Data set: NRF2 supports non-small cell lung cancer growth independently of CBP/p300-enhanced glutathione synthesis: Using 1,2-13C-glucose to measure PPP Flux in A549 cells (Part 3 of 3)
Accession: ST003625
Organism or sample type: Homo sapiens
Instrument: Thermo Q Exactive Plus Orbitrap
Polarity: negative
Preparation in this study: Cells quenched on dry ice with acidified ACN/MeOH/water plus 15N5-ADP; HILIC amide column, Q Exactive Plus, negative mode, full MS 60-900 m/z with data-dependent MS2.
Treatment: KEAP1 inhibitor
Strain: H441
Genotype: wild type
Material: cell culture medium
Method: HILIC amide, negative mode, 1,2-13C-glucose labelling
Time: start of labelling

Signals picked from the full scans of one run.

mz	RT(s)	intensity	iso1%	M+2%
325.967	322	8.3e4	-	-
240.870	322	7.5e4	-	-
282.545	323	3.2e5	-	-
132.867	323	1.3e5	-	-
155.063	323	9.5e4	-	-
211.170	323	8.5e4	-	-
116.968	323	9.2e4	-	-
137.026	323	7.3e4	-	-
135.944	323	9.4e5	-	-
116.933	324	4.8e5	-	-
120.021	324	2.3e5	-	-
389.063	324	1.0e5	-	-
249.100	324	8.4e4	-	-
125.899	324	3.2e5	-	-
378.065	324	8.5e4	-	-
237.951	325	2.0e5	-	-
237.958	325	8.4e4	-	-
116.923	325	8.0e4	-	-
248.847	325	7.8e4	-	-
137.026	325	8.6e4	-	-
351.860	325	8.0e4	-	-
135.944	326	9.6e5	5	-
169.877	326	2.0e5	-	-
63.991	326	1.8e5	-	-
217.011	326	1.3e5	-	-
120.021	327	1.7e5	-	-
303.013	327	1.5e5	-	-
78.958	328	3.1e5	-	-
120.021	328	1.8e5	-	-
155.064	328	9.0e4	-	-
116.969	328	8.6e4	-	-
315.928	328	1.7e5	-	-
209.934	328	1.6e5	-	-
117.927	329	1.3e6	-	-
155.007	329	1.1e5	-	-
248.986	329	1.1e5	-	-
297.153	329	9.9e4	-	-
116.887	329	9.8e4	-	-
154.939	329	9.5e4	-	-
134.864	329	8.5e4	-	-
